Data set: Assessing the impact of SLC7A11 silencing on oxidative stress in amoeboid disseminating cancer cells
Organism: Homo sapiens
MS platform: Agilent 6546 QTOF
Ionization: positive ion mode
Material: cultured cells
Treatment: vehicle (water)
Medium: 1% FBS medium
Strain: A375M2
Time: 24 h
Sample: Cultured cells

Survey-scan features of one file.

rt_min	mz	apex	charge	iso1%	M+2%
4.79	389.965	3.0e4	1	10	-
4.79	220.018	1.6e4	-	-	-
4.79	170.012	1.0e4	-	-	-
4.79	326.918	9.6e3	-	-	-
4.79	134.044	9.4e3	-	-	-
4.79	242.000	8.8e3	-	-	-
4.79	373.988	8.3e3	1	27	-
4.79	664.114	7.9e3	1	52	-
4.79	396.897	7.2e3	-	-	-
4.79	154.034	7.0e3	-	-	-
4.79	310.954	7.0e3	-	-	-
4.79	427.912	6.1e3	-	-	-
4.79	116.034	5.8e3	-	-	-
4.79	373.084	5.7e3	-	-	-
4.80	273.163	2.6e4	-	-	-
4.80	342.896	1.1e4	-	-	-
4.80	109.991	8.5e3	-	-	-
4.80	214.010	6.2e3	-	-	-
4.80	397.959	5.6e3	-	-	-
4.82	612.783	5.6e3	-	-	-
4.84	358.882	6.5e3	-	-	-
4.89	150.055	3.4e4	1	11	-
4.89	204.122	2.7e4	1	13	-
4.89	226.896	9.0e3	-	-	-
4.90	376.892	3.5e4	-	-	-
4.94	278.906	2.3e4	-	-	-
4.94	198.918	6.5e3	-	-	-
4.95	121.050	1.5e4	-	-	-
4.95	610.806	6.4e3	-	-	-
4.95	268.916	6.3e3	-	-	-
4.97	396.259	2.7e4	-	-	-
4.97	255.133	1.8e4	1	16	-
4.97	214.927	1.5e4	-	-	-
4.97	226.154	1.4e4	1	20	-
5.00	316.940	7.6e3	-	-	-
5.00	396.874	6.5e3	-	-	-
5.02	352.908	1.6e4	-	-	-
5.02	590.802	1.1e4	-	-	-
5.02	314.950	9.9e3	1	28	29
5.02	336.932	5.8e3	-	-	-
